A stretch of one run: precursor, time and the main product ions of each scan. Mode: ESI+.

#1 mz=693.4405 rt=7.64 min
Peak m/z  Intensity
89.0595  3
102.0669  1
133.0877  4
177.1109  2
188.1024  1
199.1266  1
221.1360  1
285.2780  1
307.2565  1
309.2848  1
311.2950  24
312.2956  8
313.2997  2
321.2292  1
365.2663  1
443.3645  1
503.3437  1
660.9402  1
682.4592  1
682.9543  2
689.4805  4
689.8704  1
689.9279  1
690.4029  2
690.4807  12
690.9630  13
691.4681  10
691.5769  1
693.4390  100

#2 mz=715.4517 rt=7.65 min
Peak m/z  Intensity
87.0424  1
89.0594  2
97.0981  1
101.0572  1
117.0886  1
133.0829  2
166.0914  1
177.1122  3
210.1171  1
221.1448  1
241.2524  2
283.2604  1
309.1893  1
309.2734  2
311.2928  22
312.2999  6
313.2940  1
377.2151  1
682.9452  2
704.4661  3
704.9540  2
705.4715  1
711.4665  1
711.9329  1
712.4381  1
712.5104  1
712.9748  10
713.4741  13
715.4525  100

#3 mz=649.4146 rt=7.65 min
Peak m/z  Intensity
87.0443  1
89.0603  2
117.0917  2
131.0610  1
133.0856  3
175.0951  1
175.1326  1
177.1118  3
184.0755  1
199.1255  1
221.1402  1
233.1747  1
265.1665  1
276.1546  1
283.2639  1
309.2819  1
311.2943  25
312.2973  5
313.3019  1
365.7626  1
409.2857  1
638.4234  2
638.9243  1
639.4264  1
645.4589  2
645.8954  1
646.4089  2
646.4585  8
646.9340  10
647.4394  7
649.4136  100

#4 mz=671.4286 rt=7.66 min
Peak m/z  Intensity
89.0599  3
133.0848  4
177.1148  2
188.0984  1
199.1296  1
221.1370  2
227.1321  1
243.1544  1
265.1695  1
309.2809  1
311.2941  27
312.2966  7
343.2432  1
485.2925  1
638.4247  1
660.4354  1
660.9381  1
667.9380  1
668.4150  2
668.4612  2
668.9478  8
669.0559  1
669.4526  11
671.4275  100

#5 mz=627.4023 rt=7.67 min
Peak m/z  Intensity
89.0606  3
90.0647  1
133.0866  4
147.1108  1
177.1112  2
188.1037  1
199.1328  1
221.1390  2
232.1284  1
276.1583  1
297.2781  1
298.1667  1
311.2943  28
312.2959  8
313.2961  1
425.3687  1
501.3355  1
609.4556  1
611.4243  1
616.4101  2
616.9114  2
624.0404  5
624.3881  2
624.4187  1
624.9218  6
625.0382  1
625.4186  7
625.8771  1
627.4009  100

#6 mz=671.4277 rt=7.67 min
Peak m/z  Intensity
89.0601  1
133.0853  3
177.1138  2
188.1073  1
189.1144  1
221.1381  2
265.1600  1
276.1584  1
283.2640  1
309.2797  1
311.2940  20
312.2953  4
313.3046  1
453.3688  1
481.3450  1
651.4471  1
652.4563  1
653.5135  1
660.4334  2
660.9379  2
667.9221  1
668.4061  1
668.5139  1
668.9485  6
669.3563  2
669.4435  5
671.4277  100

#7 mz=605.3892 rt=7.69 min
Peak m/z  Intensity
87.0446  1
89.0607  3
133.0841  2
144.0769  1
166.0881  1
177.1131  2
221.1370  1
265.1631  1
283.1747  1
309.2775  1
310.2890  1
311.2939  24
312.2975  4
331.1704  1
333.1948  1
586.5817  1
594.3962  1
594.9027  1
595.3930  1
601.4283  1
601.8773  1
602.3784  2
602.4303  9
602.9037  4
603.4293  5
603.8706  2
605.3881  100

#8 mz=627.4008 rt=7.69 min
Peak m/z  Intensity
80.0535  2
89.0590  1
97.0976  1
133.0864  2
166.0892  1
177.1095  1
199.0922  1
221.1355  1
265.1665  1
309.2814  1
311.2942  27
312.2971  4
313.2940  1
320.1789  1
343.2514  1
439.3521  1
616.4171  2
616.9083  1
617.4186  1
623.8965  1
624.0344  4
624.4041  1
624.7095  1
624.9258  5
625.4376  3
625.8923  1
627.4020  100

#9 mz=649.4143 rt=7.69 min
Peak m/z  Intensity
87.0459  1
89.0600  3
115.0721  1
117.0918  1
131.0718  1
133.0852  2
166.0932  1
175.1355  1
177.1131  3
183.2118  2
221.1378  1
309.2755  1
311.2958  17
312.2956  4
321.2329  1
323.2556  1
638.4202  2
645.4609  4
645.8867  1
646.4617  14
646.9360  5
647.4469  7
647.8993  2
649.4143  100

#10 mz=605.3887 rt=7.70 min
Peak m/z  Intensity
87.0428  1
89.0590  3
133.0870  3
134.0896  1
177.1127  3
199.1295  1
210.1223  1
221.1409  1
232.1269  1
243.1502  1
254.1437  1
265.1620  2
271.2657  1
311.2941  24
312.2971  4
313.3000  1
365.7584  1
421.3532  1
463.2629  1
572.3850  1
594.3970  3
594.8978  2
595.3284  1
601.4265  1
601.8716  1
602.4344  10
602.9127  7
603.4188  6
603.8820  2
605.3882  100

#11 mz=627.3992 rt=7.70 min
Peak m/z  Intensity
89.0599  2
103.0772  1
109.1030  1
133.0848  2
144.0791  1
175.1458  1
177.1082  2
183.1062  1
199.1347  1
289.9473  1
309.2775  1
311.2948  18
312.2993  4
313.2947  1
379.3314  1
439.3600  3
483.3596  1
542.0127  1
616.4118  2
616.7069  1
618.8628  1
623.8983  1
624.0363  3
624.4121  1
624.9214  5
625.0358  1
625.4355  5
627.4015  100

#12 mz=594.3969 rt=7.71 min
Peak m/z  Intensity
89.0601  21
96.0907  5
109.0897  5
133.0818  8
133.0996  7
137.1266  5
177.1116  17
183.2041  5
188.1040  11
232.1283  7
254.1450  6
283.2647  6
284.2675  5
297.2727  5
299.2887  4
309.2778  9
311.2942  100
312.3005  32
313.3133  4
371.2263  4
391.3521  5
513.4072  8
561.3748  5
561.8589  4
590.8534  6
591.3723  25
591.8526  6
591.9011  9
592.3791  13

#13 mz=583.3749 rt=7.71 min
Peak m/z  Intensity
87.0423  1
89.0609  3
117.0911  1
131.0680  1
133.0851  2
155.0991  1
166.0941  1
177.1123  2
199.1244  1
221.1394  1
267.2630  1
298.2889  1
309.2811  1
311.2077  1
311.2944  20
312.2977  5
313.3073  1
343.2461  1
425.3428  1
569.3046  1
572.3860  1
572.8917  1
579.8595  1
580.3700  2
580.8956  4
581.3597  5
581.3955  4
581.8642  2
583.3750  100

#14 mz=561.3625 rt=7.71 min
Peak m/z  Intensity
81.0719  1
85.1036  1
87.0450  1
89.0609  1
133.0863  5
177.1115  2
199.1259  1
221.1327  1
232.1240  1
254.1426  1
311.2944  33
312.2280  1
312.2985  7
313.3001  1
428.2601  1
435.2156  1
550.3701  3
550.8625  2
557.3998  1
558.4077  11
558.4516  2
558.8350  1
558.8834  2
559.3510  6
559.4113  6
559.8494  8
561.3620  100

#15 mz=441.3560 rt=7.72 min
Peak m/z  Intensity
95.0843  2
109.1005  4
119.0841  2
121.0999  1
135.1181  3
137.1295  1
145.0999  1
161.1224  1
169.1150  1
173.1351  1
175.1459  1
177.1622  1
183.1367  1
189.1591  3
191.1791  2
201.1641  1
205.1207  1
215.1501  1
215.1823  3
217.1937  2
219.1666  1
221.1328  1
233.1486  2
235.1578  2
251.1217  1
269.2209  1
281.2308  1
287.0575  1
287.1993  2
297.2143  1
325.2722  1
421.3401  3
423.3553  1
425.3431  2
439.3595  10
441.3550  100

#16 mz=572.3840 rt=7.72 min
Peak m/z  Intensity
89.0628  8
133.0859  12
163.1495  4
177.1035  4
200.1320  5
210.1111  7
232.1379  4
253.1435  4
267.2685  5
311.2946  100
312.2971  23
365.2744  4
377.1966  5
377.2342  4
421.2485  7
492.4401  5
541.3712  4
552.3757  4
552.4913  5
553.4678  5
568.8537  6
569.3629  26
569.4036  28
569.4885  4
569.8641  16
570.3525  7
570.3955  12
572.3781  11

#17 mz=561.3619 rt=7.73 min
Peak m/z  Intensity
89.0591  2
102.0677  1
131.0734  1
133.0847  3
144.0753  1
155.0971  1
166.0916  1
177.1135  3
183.2073  1
199.1306  1
210.1165  1
221.1393  1
232.1320  1
267.2653  1
283.2644  1
309.2764  1
311.2938  23
312.2658  1
312.2979  5
419.2425  1
550.3723  1
550.8749  1
558.3477  1
558.4055  8
558.8809  3
559.3443  6
559.4039  4
559.8484  4
561.3602  100

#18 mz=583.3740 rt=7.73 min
Peak m/z  Intensity
89.0585  2
109.0937  1
123.1180  1
133.0856  4
143.0865  1
177.1109  1
221.1403  1
222.1460  1
232.1342  1
243.1189  1
243.1499  1
299.2888  1
311.2917  19
312.2996  5
337.1729  1
365.2551  1
377.2172  1
409.1330  1
474.8551  1
556.9274  1
565.4355  1
572.3843  1
572.8796  1
573.3965  1
579.8625  1
580.3809  1
580.8975  3
581.3585  4
581.3970  3
581.8594  1
583.3749  100

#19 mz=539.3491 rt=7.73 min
Peak m/z  Intensity
89.0596  6
97.1001  1
104.0917  1
133.0843  6
134.0884  1
144.0732  1
175.0957  1
177.0784  1
177.1136  4
221.1418  2
267.1748  1
267.2710  1
293.2072  1
297.2701  1
311.2930  24
312.2960  6
313.3038  2
336.7617  1
377.2114  1
510.8391  1
521.4276  1
521.6725  1
528.8778  1
536.3494  1
537.3355  10
537.8302  6
539.3477  100

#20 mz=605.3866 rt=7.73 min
Peak m/z  Intensity
89.0522  1
97.1000  1
127.1462  1
133.0851  2
211.1439  1
221.1377  1
231.1287  1
243.1278  1
285.2686  1
307.2292  1
309.2763  1
311.2928  15
312.3017  5
343.2493  2
343.7457  2
421.2345  1
425.3333  1
443.3596  1
569.4113  1
587.4594  1
593.4514  1
594.4034  1
594.9001  2
601.4738  1
602.4310  6
602.4605  5
602.9102  3
603.3717  3
603.4198  7
605.3885  100

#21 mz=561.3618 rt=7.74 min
Peak m/z  Intensity
81.0682  1
89.0605  2
133.0868  3
155.1015  1
177.1141  3
199.1190  1
232.1248  1
283.2606  1
310.2946  1
311.2939  28
312.2947  6
313.2973  2
377.2136  1
417.2407  1
479.2438  1
481.2631  1
517.4758  1
525.6750  1
530.8747  1
544.3472  1
550.3763  2
558.3465  1
558.4016  7
558.8829  1
559.3436  3
559.4138  5
559.7075  1
561.3621  100

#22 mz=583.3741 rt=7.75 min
Peak m/z  Intensity
81.0663  1
87.0467  1
89.0598  2
133.0854  4
144.0670  1
177.1081  1
199.1284  1
227.1276  1
232.1280  1
259.1199  1
276.1628  1
309.1818  1
309.2796  1
311.2950  17
312.2990  5
312.3764  1
339.2744  1
343.3126  1
395.3160  1
539.3556  1
565.5009  1
572.3810  1
572.9000  1
580.3678  1
580.4488  1
580.8703  2
581.3655  3
581.8661  3
583.3738  100

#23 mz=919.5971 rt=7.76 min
Peak m/z  Intensity
111.0438  1
171.0993  1
177.1137  1
183.2165  1
283.2661  2
307.2600  1
310.2789  1
311.2956  6
312.2984  2
362.7251  1
425.3408  1
539.8420  1
542.2197  1
603.4108  1
635.3216  1
640.3712  1
645.4011  1
655.4599  1
677.9681  1
773.9341  1
797.4684  1
863.5351  1
885.5352  1
899.6165  1
911.6293  1
915.0220  1
915.5097  1
915.6215  3
915.7019  1
915.7770  1
916.4772  1
916.6014  5
916.9828  1
917.5797  2
917.6295  2
919.5947  100

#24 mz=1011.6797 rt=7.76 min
Peak m/z  Intensity
133.0892  1
311.2962  4
312.2936  2
727.4097  1
728.4189  1
1007.6487  9
1007.7380  2
1008.6558  6
1009.6547  3
1011.6805  100

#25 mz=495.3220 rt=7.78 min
Peak m/z  Intensity
85.0658  1
89.0605  2
103.0687  1
133.0838  3
139.0455  1
147.0983  1
159.1195  1
167.1071  1
177.1113  3
178.1255  1
191.1577  1
201.1187  1
210.1165  1
215.1721  1
218.0970  1
219.1292  1
221.1352  2
227.2096  1
242.1732  1
261.1573  1
267.2560  1
276.1555  1
283.2508  1
298.2809  1
311.2961  20
312.2986  4
437.3374  1
455.3250  1
473.7697  1
475.3668  1
492.3144  2
492.9307  1
493.3049  4
493.3473  2
493.8161  2
495.3221  100

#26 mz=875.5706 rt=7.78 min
Peak m/z  Intensity
81.0324  1
133.0845  1
173.1379  1
184.0785  1
215.1275  1
243.1767  1
257.1394  1
265.1854  1
281.1540  1
283.2685  1
283.2934  1
309.2690  1
311.2956  7
312.2632  1
312.2992  2
313.2963  1
317.2060  1
445.3625  1
521.9551  1
591.2980  1
685.4430  1
689.4601  1
803.1638  1
838.5248  1
847.5950  1
871.5741  3
872.0836  1
872.5315  3
872.6078  2
873.4911  1
873.5475  3
873.5967  2
873.6606  1
874.0315  2
875.5692  100

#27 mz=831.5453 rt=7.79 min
Peak m/z  Intensity
100.0481  1
104.0426  1
177.1155  1
180.0972  1
184.0695  1
215.1271  1
307.2669  1
309.2794  1
310.2817  1
311.2940  7
312.3048  2
333.3000  1
371.2618  1
375.3725  1
403.2230  1
409.3580  1
416.2577  1
459.2816  1
481.2975  1
547.2834  1
557.3553  1
651.3776  1
777.9753  1
816.6434  1
827.5231  2
827.5840  2
827.8726  1
828.0096  3
828.5151  2
828.8353  1
829.0533  1
829.5294  3
829.5650  3
829.7923  1
831.5438  100

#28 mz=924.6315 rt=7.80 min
Peak m/z  Intensity
311.2927  1
312.2993  1
639.3609  2
920.6019  3
921.5992  3
922.6180  2
924.6315  100

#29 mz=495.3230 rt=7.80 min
Peak m/z  Intensity
89.0615  5
95.0849  1
109.0979  1
127.0826  2
127.1457  1
131.0688  4
133.0851  8
137.1272  2
166.0918  1
177.1124  6
185.1313  1
187.1126  1
206.1470  2
219.1057  1
221.1269  1
236.1382  1
263.1924  1
267.2673  1
283.2669  1
311.1944  1
311.2945  28
312.2921  4
419.3874  1
428.3436  1
453.3504  1
454.3357  2
465.4271  2
477.3759  1
492.3043  1
493.2156  1
493.3089  4
493.3499  5
493.4096  1
495.3229  100

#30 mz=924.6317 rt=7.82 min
Peak m/z  Intensity
311.2930  1
639.3585  2
920.5995  2
921.6152  4
922.6017  2
924.6316  100
